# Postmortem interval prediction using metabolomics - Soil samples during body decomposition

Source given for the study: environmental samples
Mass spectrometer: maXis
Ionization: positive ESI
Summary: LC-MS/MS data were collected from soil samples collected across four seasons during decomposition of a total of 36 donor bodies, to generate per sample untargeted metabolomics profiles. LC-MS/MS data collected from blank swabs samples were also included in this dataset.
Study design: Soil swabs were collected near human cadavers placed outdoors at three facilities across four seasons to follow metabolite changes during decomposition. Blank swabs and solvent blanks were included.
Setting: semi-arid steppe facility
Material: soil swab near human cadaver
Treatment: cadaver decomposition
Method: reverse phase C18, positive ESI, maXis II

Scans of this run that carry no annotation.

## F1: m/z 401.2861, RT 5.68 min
+++ (> 50 %): [401.2865]
+ (≤ 15 %): [149.0392 / 149.0612 / 164.0998 / 175.1510 / 205.0807 / 215.0269 / 269.0639 / 271.0516 / 287.1513 / 299.3523 / 319.2391 / 341.2864 / 345.1453 / 346.1526 / 371.0742 / 390.0927 / 399.0935 / 399.1347 / 399.2238 / 399.2606 / 399.2966]

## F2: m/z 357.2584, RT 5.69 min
+++ (> 50 %): [357.2581]
+ (≤ 15 %): [105.0353 / 161.1315 / 163.0795 / 165.1006 / 177.0935 / 197.1399 / 249.0661 / 254.1700 / 280.9882 / 295.2099 / 308.0218 / 311.1440 / 311.2125 / 314.2104 / 317.1934 / 318.1559 / 319.9885 / 333.1148 / 334.0934 / 334.1840 / 355.2784]

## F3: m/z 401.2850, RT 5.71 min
+++ (> 50 %): [401.2846]
+ (≤ 15 %): [121.0635 / 133.0647 / 149.0652 / 163.1032 / 187.0171 / 197.0173 / 205.0784 / 213.1586 / 216.1234 / 233.0672 / 271.0715 / 283.2477 / 287.2322 / 303.2012 / 345.0584 / 345.1366 / 355.2166 / 399.0724 / 399.2025 / 399.2377 / 399.3094]

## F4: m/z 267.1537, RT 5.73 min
+++ (> 50 %): [267.1568]
++ (15–50 %): [97.1005 / 244.0267 / 249.1227]
+ (≤ 15 %): [99.1244 / 208.1087 / 221.8976 / 265.1248]

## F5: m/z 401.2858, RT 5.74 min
+++ (> 50 %): [401.2851]
++ (15–50 %): [399.2931]
+ (≤ 15 %): [89.0552 / 115.0830 / 135.0820 / 149.0591 / 157.1088 / 177.1256 / 233.0712 / 249.1392 / 259.1785 / 261.1053 / 267.0571 / 273.2094 / 285.1974 / 289.0815 / 303.2357 / 312.1854 / 346.2592 / 381.1908 / 382.2267 / 399.0768]

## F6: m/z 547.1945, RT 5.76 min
+++ (> 50 %): [337.1008]
++ (15–50 %): [338.1069]
+ (≤ 15 %): [233.0758 / 545.3470]

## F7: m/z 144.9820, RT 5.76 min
+++ (> 50 %): [121.9660 / 144.9789]
+ (≤ 15 %): [123.9648]

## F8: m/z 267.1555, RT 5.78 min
+++ (> 50 %): [267.1517]
++ (15–50 %): [155.0477 / 211.1096]
+ (≤ 15 %): [111.1169 / 119.0561 / 163.1111 / 165.1088 / 205.1950 / 207.1995 / 235.1416 / 249.1372 / 249.1709 / 249.2159 / 251.1421 / 265.1168 / 265.1519]

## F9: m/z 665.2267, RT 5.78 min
+++ (> 50 %): [337.1043 / 345.1812 / 351.1177]
++ (15–50 %): [338.1129 / 352.1199 / 663.4272]
+ (≤ 15 %): [229.0528 / 234.0661 / 304.9656 / 323.1884 / 328.6697 / 337.0462 / 338.0818 / 345.1216 / 346.1664 / 349.1876 / 351.2099 / 353.0838 / 365.1365 / 396.0778 / 547.3954 / 638.0244]

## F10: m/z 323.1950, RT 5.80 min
+++ (> 50 %): [136.9995 / 211.0718 / 267.1303 / 323.1921]
++ (15–50 %): [155.0150 / 193.0626]
+ (≤ 15 %): [99.0832 / 109.0061 / 136.9605 / 154.9859 / 157.1185 / 163.1692 / 193.1106 / 210.9244 / 213.0920 / 215.1331 / 225.1278 / 250.1380 / 267.0295 / 267.0723 / 268.1434 / 321.1482]

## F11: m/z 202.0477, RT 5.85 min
+++ (> 50 %): [202.0482]
+ (≤ 15 %): [132.0790 / 146.1873 / 174.0482 / 178.9885 / 183.1498]

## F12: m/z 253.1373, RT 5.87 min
+++ (> 50 %): [111.1203 / 181.1496 / 237.2186]
++ (15–50 %): [97.0958 / 111.0762 / 133.1067 / 143.1013 / 149.1262 / 163.1502 / 213.0549 / 217.2057 / 219.2091 / 236.9877]
+ (≤ 15 %): [141.1228]

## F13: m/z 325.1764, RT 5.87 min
+++ (> 50 %): [213.0447]
++ (15–50 %): [138.9823 / 156.9860 / 171.1345 / 269.1171 / 271.1111 / 323.1948]
+ (≤ 15 %): [91.0503 / 115.0812 / 136.9999 / 153.0888 / 156.9188 / 169.0805 / 177.1298 / 191.0268 / 195.0423 / 211.0427 / 213.9855 / 217.0691 / 223.1836 / 305.2278 / 309.1729]

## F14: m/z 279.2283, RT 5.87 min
+++ (> 50 %): [279.2275]
++ (15–50 %): [95.0879 / 173.1207 / 209.1450 / 223.1686]
+ (≤ 15 %): [96.0841 / 107.0845 / 109.1056 / 121.0784 / 123.1045 / 151.1415 / 159.1136 / 163.1525 / 167.1114 / 179.1418 / 181.1252 / 183.1318 / 187.1185 / 195.1417 / 217.0450 / 261.2242 / 263.2314]

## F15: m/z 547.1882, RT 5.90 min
+++ (> 50 %): [337.1021]
++ (15–50 %): [233.0793]
+ (≤ 15 %): [338.0854 / 338.1138 / 365.1382 / 545.3497]

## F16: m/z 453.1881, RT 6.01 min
+++ (> 50 %): [453.1873]
+ (≤ 15 %): [105.0311 / 160.9614 / 160.9837 / 171.1091 / 177.1093 / 180.9857 / 196.9677 / 231.1755 / 267.0580 / 283.1844 / 289.1600 / 295.0544 / 311.0498 / 394.2603 / 394.3587 / 411.8518 / 424.0393 / 437.3751 / 450.2878 / 451.0873 / 451.2282]

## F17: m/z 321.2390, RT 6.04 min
+++ (> 50 %): [321.2423]
+ (≤ 15 %): [111.1237 / 141.0918 / 151.0950 / 195.1077 / 197.1365 / 220.1437 / 223.0522 / 262.9140 / 305.2502 / 319.1817 / 319.2105]

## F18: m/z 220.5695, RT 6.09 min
+++ (> 50 %): [105.0328 / 163.0771]
++ (15–50 %): [164.0768 / 209.0456]
+ (≤ 15 %): [105.0144 / 163.0451 / 215.0173]

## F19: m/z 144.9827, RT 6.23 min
+++ (> 50 %): [121.9640 / 144.9797]
++ (15–50 %): [118.9578 / 131.9625]

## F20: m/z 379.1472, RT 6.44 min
+++ (> 50 %): [379.1447]
+ (≤ 15 %): [195.1190 / 224.0140 / 257.1147 / 261.2231 / 278.2297 / 281.8825 / 315.1961 / 333.0734 / 342.1826 / 363.3042 / 377.1028 / 377.1653 / 377.1971 / 377.2568 / 377.3281]

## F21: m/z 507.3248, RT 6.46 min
+++ (> 50 %): [507.3298]
+ (≤ 15 %): [133.0739 / 133.0859 / 149.0516 / 159.1201 / 164.0620 / 175.1340 / 177.1189 / 188.1100 / 221.1395 / 227.2324 / 239.0637 / 239.1425 / 261.1104 / 271.2677 / 299.1664 / 315.1571 / 327.2036 / 341.1408 / 422.2260 / 450.2404 / 505.3166]

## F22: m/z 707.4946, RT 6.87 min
+++ (> 50 %): [707.4863]
++ (15–50 %): [365.1343]
+ (≤ 15 %): [321.2433 / 325.1895 / 337.0929 / 356.2172 / 365.0369 / 365.0746 / 366.1426 / 367.1226 / 369.2723 / 388.9266 / 500.2358 / 528.4139 / 546.4310 / 547.3983 / 704.5394 / 705.4378 / 705.5695 / 705.9493]

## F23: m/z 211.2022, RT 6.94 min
+++ (> 50 %): [95.0855 / 149.0609]
++ (15–50 %): [85.0962 / 105.0339 / 109.1014 / 111.1195]
+ (≤ 15 %): [81.0716 / 95.0569 / 97.0954 / 99.0327 / 110.1023 / 112.1164 / 123.1167 / 135.1193 / 149.0234 / 150.0455 / 151.0538 / 168.7997 / 175.1541 / 192.1304]

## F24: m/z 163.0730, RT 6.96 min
+++ (> 50 %): [105.0330 / 163.0737]

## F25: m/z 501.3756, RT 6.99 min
+++ (> 50 %): [501.3706]
++ (15–50 %): [499.3711]
+ (≤ 15 %): [115.0752 / 151.1077 / 161.1313 / 176.1263 / 219.1010 / 231.1736 / 231.2221 / 233.0812 / 261.1166 / 262.0984 / 266.1520 / 273.1839 / 293.2105 / 311.2592 / 372.1589 / 394.2024 / 457.2715 / 498.2680 / 498.3282 / 498.3670]

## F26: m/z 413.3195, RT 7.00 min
+++ (> 50 %): [413.3201]
+ (≤ 15 %): [127.0715 / 152.0625 / 163.1514 / 177.0333 / 183.1143 / 251.8533 / 263.1077 / 282.1483 / 295.2314 / 303.2274 / 304.3166 / 327.3047 / 367.3047 / 393.3608 / 394.3888 / 395.3286 / 397.2926 / 397.3574 / 411.1800 / 411.2983 / 411.3573]

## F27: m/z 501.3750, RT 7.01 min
+++ (> 50 %): [501.3727]
+ (≤ 15 %): [148.1032 / 165.9673 / 169.0254 / 177.0865 / 188.0287 / 198.1780 / 207.1719 / 215.1321 / 261.0696 / 261.1105 / 293.1389 / 295.1519 / 313.1746 / 325.2149 / 351.2032 / 441.1326 / 459.3495 / 483.2237 / 499.2436 / 499.3095 / 499.3793]

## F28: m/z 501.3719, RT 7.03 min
+++ (> 50 %): [501.3698]
+ (≤ 15 %): [109.0554 / 147.0717 / 151.1027 / 152.0653 / 165.0564 / 171.1038 / 184.0758 / 220.0445 / 247.2069 / 251.1403 / 257.2157 / 261.0827 / 261.1064 / 308.3103 / 371.1173 / 385.2350 / 466.3349 / 498.1729 / 498.5609 / 499.3265 / 499.3634]

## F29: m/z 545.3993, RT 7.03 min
+++ (> 50 %): [545.3987]
+ (≤ 15 %): [105.0361 / 117.0915 / 133.0905 / 149.0573 / 159.0294 / 176.1338 / 187.1388 / 196.1344 / 233.0647 / 234.0596 / 235.2106 / 244.1699 / 245.1768 / 252.1741 / 267.1278 / 327.2253 / 337.1018 / 338.1060 / 353.0642 / 384.2235 / 543.3953]

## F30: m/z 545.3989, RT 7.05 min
+++ (> 50 %): [545.3997]
+ (≤ 15 %): [117.0903 / 118.0892 / 153.8564 / 192.1016 / 215.1520 / 233.0798 / 233.1548 / 234.1012 / 249.1475 / 265.1352 / 285.2737 / 325.1944 / 335.1785 / 335.2192 / 337.1041 / 338.1045 / 349.2367 / 487.2945 / 525.5680 / 527.6945 / 543.3892]

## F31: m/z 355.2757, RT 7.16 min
+++ (> 50 %): [355.2791]
++ (15–50 %): [353.2455]
+ (≤ 15 %): [99.0652 / 189.1352 / 222.0482 / 245.2362 / 279.2689 / 285.2340 / 289.1364 / 307.2935 / 313.2463 / 314.2907 / 319.2936 / 331.2980 / 338.3347 / 351.2014 / 353.1790]

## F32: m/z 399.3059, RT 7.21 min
+++ (> 50 %): [399.3071]
+ (≤ 15 %): [81.0480 / 97.0516 / 106.0653 / 162.0774 / 165.1288 / 169.0124 / 175.1473 / 228.1222 / 243.0818 / 265.2430 / 307.2232 / 331.2671 / 337.1105 / 353.2427 / 379.3314 / 380.3450 / 381.2877 / 396.9466 / 397.2234 / 397.2841 / 397.3477]

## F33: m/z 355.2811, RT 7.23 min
+++ (> 50 %): [355.2776]
+ (≤ 15 %): [131.0929 / 167.1051 / 207.0558 / 271.1575 / 311.1726 / 315.1344 / 333.2983 / 353.0823 / 353.2650]

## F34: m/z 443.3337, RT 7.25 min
+++ (> 50 %): [443.3356]
+ (≤ 15 %): [141.0528 / 177.1711 / 187.0827 / 222.1864 / 231.2005 / 233.0742 / 240.1965 / 247.2549 / 257.1944 / 285.0960 / 285.2516 / 315.0569 / 315.0926 / 343.1615 / 371.1701 / 373.3099 / 383.3541 / 425.3352 / 426.2795 / 427.3516 / 441.3324]

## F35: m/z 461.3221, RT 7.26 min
+++ (> 50 %): [461.3231]
+ (≤ 15 %): [175.1360 / 183.1029 / 194.1143 / 259.1739 / 261.1138 / 270.1422 / 271.2391 / 293.1418 / 312.2146 / 322.2037 / 414.2866 / 417.2891 / 422.3235 / 422.3438 / 423.3435 / 425.3293 / 427.1681 / 443.3193 / 458.3733 / 459.2263 / 459.3098]

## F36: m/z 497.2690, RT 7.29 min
+++ (> 50 %): [497.2726]
++ (15–50 %): [441.2113]
+ (≤ 15 %): [193.0493 / 243.1264 / 261.1113 / 309.1312 / 329.0850 / 365.1611 / 366.2049 / 381.2497 / 384.2468 / 385.1445 / 395.2565 / 439.1827 / 441.1633 / 442.2054 / 479.3427 / 479.3831 / 480.3622 / 495.1460 / 495.2520 / 495.3671]

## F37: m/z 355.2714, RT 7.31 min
+++ (> 50 %): [121.0699 / 241.1630 / 331.2778 / 353.2554]
++ (15–50 %): [123.1124 / 131.0792 / 142.8166 / 213.1169 / 230.1286 / 241.2166 / 286.0664 / 300.8366 / 315.1796 / 332.2967 / 339.1888 / 353.2163]

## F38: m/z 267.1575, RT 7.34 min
+++ (> 50 %): [267.1539]
+ (≤ 15 %): [159.1171 / 185.1668 / 191.1451 / 209.1002 / 249.1419 / 250.1441 / 251.0555]

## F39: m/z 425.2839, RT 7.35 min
+++ (> 50 %): [425.2880]
+ (≤ 15 %): [97.0618 / 134.9872 / 180.9879 / 188.0294 / 195.1158 / 209.1429 / 219.1319 / 237.1658 / 243.2088 / 259.0710 / 265.2587 / 293.1216 / 307.2349 / 315.1396 / 325.2541 / 339.3147 / 341.1913 / 367.1661 / 381.3039 / 423.2354 / 423.3697]

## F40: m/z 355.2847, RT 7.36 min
+++ (> 50 %): [105.0669 / 113.1346 / 117.0583 / 189.0507 / 192.1846 / 231.1203 / 253.1784 / 268.3047 / 318.2115 / 331.2566 / 331.2905 / 332.3029 / 333.3018 / 335.2568]
++ (15–50 %): [120.0929 / 131.0795 / 134.9777 / 233.0898 / 352.6509]

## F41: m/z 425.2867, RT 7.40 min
+++ (> 50 %): [425.2831]
+ (≤ 15 %): [127.1090 / 135.0885 / 180.9916 / 181.9897 / 215.1773 / 216.1878 / 217.1897 / 235.1566 / 237.0075 / 237.0619 / 241.1861 / 243.1830 / 269.2186 / 275.2245 / 300.1497 / 367.1772 / 383.2406 / 407.2890 / 423.2143 / 423.2513 / 423.3235]

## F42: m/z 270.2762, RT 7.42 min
+++ (> 50 %): [270.2771]
++ (15–50 %): [233.2283]
+ (≤ 15 %): [153.1560 / 243.0564 / 251.1803 / 251.2191 / 251.2334 / 253.2131 / 254.2413]

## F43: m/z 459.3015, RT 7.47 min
+++ (> 50 %): [199.0256 / 329.1559 / 457.3259 / 457.3593]
++ (15–50 %): [107.0822 / 109.1056 / 169.0100 / 175.1422 / 197.0047 / 197.1335 / 200.0006 / 200.0318 / 204.1620 / 215.0113 / 217.0356 / 233.0291 / 271.0936 / 273.0993 / 319.2659 / 327.1493 / 339.2151 / 421.3056]

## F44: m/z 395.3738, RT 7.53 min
+++ (> 50 %): [93.0675 / 95.0643 / 145.0997 / 146.1064 / 161.1306 / 167.1074 / 175.1364 / 177.1193 / 177.1418 / 177.1790 / 191.0187 / 199.1532 / 238.0227 / 241.1894 / 251.2215 / 255.1440 / 283.2481 / 295.2293 / 311.2738 / 359.2731 / 393.2928 / 393.3253]

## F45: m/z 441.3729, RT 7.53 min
+++ (> 50 %): [95.0840 / 175.1488 / 205.2059 / 233.0497 / 245.2291 / 423.3167 / 423.3677 / 424.3581]
++ (15–50 %): [155.1090 / 164.1584 / 179.0757 / 179.1311 / 187.1415 / 189.1655 / 232.2074 / 267.1581 / 277.1238 / 309.2578 / 315.0503 / 366.3224 / 421.3664 / 439.3044]

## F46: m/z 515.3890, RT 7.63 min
+++ (> 50 %): [515.3827]
+ (≤ 15 %): [93.0686 / 174.0852 / 175.1196 / 180.1738 / 237.1162 / 239.2297 / 243.1364 / 249.1544 / 257.1772 / 257.2177 / 257.2516 / 258.2330 / 265.2545 / 274.1807 / 297.1245 / 303.1118 / 372.2235 / 423.2631 / 439.2988 / 512.3669 / 513.3549]

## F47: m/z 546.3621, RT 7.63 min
+++ (> 50 %): [251.0553 / 269.0600 / 325.1140 / 337.1050 / 381.1848 / 455.2665]
++ (15–50 %): [149.0628 / 177.0665 / 179.0779 / 193.0422 / 223.0601 / 241.0165 / 244.0186 / 279.1124 / 297.1140 / 307.1320 / 326.1280 / 338.1041 / 379.2981 / 398.1997 / 435.1469 / 543.3958]

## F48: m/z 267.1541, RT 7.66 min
+++ (> 50 %): [267.1563]
++ (15–50 %): [107.0871 / 141.1245 / 153.1317]
+ (≤ 15 %): [249.1431]

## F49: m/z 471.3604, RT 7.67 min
+++ (> 50 %): [471.3647]
++ (15–50 %): [261.0992]
+ (≤ 15 %): [101.0662 / 123.0793 / 169.0865 / 173.1254 / 185.1243 / 233.0731 / 275.1704 / 279.2718 / 284.2726 / 289.1983 / 293.2277 / 304.2012 / 315.2926 / 341.2605 / 344.2174 / 425.3156 / 443.3300 / 454.3459 / 469.3022 / 469.3471]

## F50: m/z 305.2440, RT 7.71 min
+++ (> 50 %): [171.1130]
++ (15–50 %): [145.0762 / 209.1349 / 302.9784]

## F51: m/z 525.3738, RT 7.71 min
+++ (> 50 %): [525.3774]
++ (15–50 %): [523.3550]
+ (≤ 15 %): [126.1347 / 167.1382 / 169.0998 / 216.0532 / 217.1093 / 223.0650 / 237.1848 / 249.0753 / 291.1418 / 301.1846 / 301.2253 / 313.2803 / 325.1925 / 341.2710 / 397.1853 / 404.1932 / 522.2949 / 522.3920 / 523.2510 / 523.3050]

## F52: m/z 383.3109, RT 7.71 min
+++ (> 50 %): [383.3075]
++ (15–50 %): [158.1118]
+ (≤ 15 %): [97.0676 / 146.0084 / 172.9945 / 187.1155 / 191.0007 / 201.1573 / 239.2440 / 325.0780 / 325.2311 / 338.3278 / 340.3158 / 345.1602 / 362.1666 / 365.3178 / 367.3056 / 381.1013 / 381.1454]

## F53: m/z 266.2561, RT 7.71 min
+++ (> 50 %): [247.2319 / 266.2531]
++ (15–50 %): [95.0921 / 97.1031 / 99.0860 / 123.1230 / 135.1259 / 149.1275 / 151.1367 / 165.1555 / 195.1799 / 205.1898 / 247.1802 / 248.2398 / 249.1086]
+ (≤ 15 %): [97.0487 / 137.1388 / 219.2105]

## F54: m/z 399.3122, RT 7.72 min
+++ (> 50 %): [97.0612 / 121.0962 / 143.0803 / 163.1483 / 177.1557 / 192.9619 / 195.1270 / 233.2204 / 241.2335 / 243.2189 / 253.2000 / 257.2209 / 266.2649 / 267.2428 / 397.2550 / 397.3115 / 397.3756]
++ (15–50 %): [199.1168 / 225.1378 / 239.2066 / 327.2603 / 379.3290]

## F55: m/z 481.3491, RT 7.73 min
+++ (> 50 %): [481.3478]
+ (≤ 15 %): [97.1078 / 123.0765 / 151.1177 / 153.1256 / 189.0774 / 199.1507 / 225.1067 / 263.2107 / 269.1342 / 288.2119 / 291.1904 / 349.0910 / 432.2837 / 439.3221 / 445.3743 / 462.3864 / 465.4125 / 478.4405 / 479.1797 / 479.3072 / 479.3562]

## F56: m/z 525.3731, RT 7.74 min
+++ (> 50 %): [523.3302 / 523.3774]
++ (15–50 %): [133.0867 / 137.0600 / 169.0217 / 183.0980 / 191.1695 / 209.1266 / 225.0676 / 234.0723 / 243.0460 / 251.0631 / 264.0490 / 271.1376 / 279.0877 / 289.1524 / 295.1155 / 325.1277 / 371.2185 / 397.1164 / 407.2646 / 523.2263]

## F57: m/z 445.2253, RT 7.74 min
+++ (> 50 %): [445.2287]
++ (15–50 %): [427.3461 / 443.3209]
+ (≤ 15 %): [109.1044 / 139.1174 / 147.0744 / 154.1302 / 179.0546 / 202.9868 / 221.1544 / 229.1855 / 276.2348 / 287.1945 / 328.2612 / 333.1062 / 389.1746 / 405.2612 / 406.8768 / 408.3263 / 410.1387 / 428.3279 / 443.2023]

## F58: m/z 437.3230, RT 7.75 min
+++ (> 50 %): [437.3224]
++ (15–50 %): [173.1315 / 207.1088 / 311.2385 / 435.2682]
+ (≤ 15 %): [159.1152 / 179.1127 / 179.1406 / 207.1388 / 209.1282 / 214.1713 / 217.1802 / 261.1808 / 289.0416 / 297.1952 / 311.2622 / 311.2933 / 337.0948 / 365.3144 / 417.3101 / 420.3695 / 435.3444]

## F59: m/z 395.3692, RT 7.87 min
+++ (> 50 %): [395.3697]
++ (15–50 %): [175.1469 / 213.1603 / 241.1999]
+ (≤ 15 %): [105.0597 / 111.1107 / 123.1217 / 131.0827 / 145.0865 / 149.1389 / 159.1187 / 160.0911 / 173.1421 / 177.1633 / 187.1453 / 187.1605 / 203.1778 / 215.1730 / 227.1791 / 255.1985 / 338.1184 / 393.3568]

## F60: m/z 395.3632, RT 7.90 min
+++ (> 50 %): [395.3660]
++ (15–50 %): [109.0998 / 145.0965 / 149.1134 / 159.1182 / 171.0841 / 173.1417 / 181.1675 / 213.1637 / 252.1652 / 255.2115 / 257.2301 / 258.2065 / 338.0974]
+ (≤ 15 %): [105.0625 / 133.0882 / 158.0961 / 175.1593 / 201.1709 / 272.2518 / 329.3224 / 375.1974]

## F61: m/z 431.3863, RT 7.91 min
+++ (> 50 %): [395.3589 / 413.3611 / 414.3813 / 431.3804]
++ (15–50 %): [105.0765 / 107.0331 / 159.1218 / 160.1069 / 191.1760 / 199.1143 / 203.1755 / 205.1331 / 229.1925 / 243.2108 / 266.2497 / 300.2324 / 303.2972 / 394.3582 / 412.3683 / 415.3136 / 429.3211 / 429.3673]

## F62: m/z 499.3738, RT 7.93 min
+++ (> 50 %): [125.0957 / 163.0742 / 261.0972 / 355.2468 / 497.3087 / 497.3582]
++ (15–50 %): [165.1284 / 185.1084 / 193.1098 / 239.0205 / 262.0819 / 277.1803 / 277.2184 / 279.1453 / 287.2194 / 323.2756 / 342.3001 / 360.2993 / 442.2268 / 457.2793 / 457.3304 / 481.1940]

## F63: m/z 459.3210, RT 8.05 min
+++ (> 50 %): [459.3249]
+ (≤ 15 %): [95.0852 / 123.0857 / 139.1142 / 151.1110 / 161.0745 / 173.1187 / 175.1000 / 181.0553 / 191.1834 / 221.1815 / 229.1955 / 275.2791 / 303.2250 / 400.3216 / 430.2791 / 439.3005 / 439.3603 / 441.3673 / 457.2547 / 457.2907 / 457.3577]
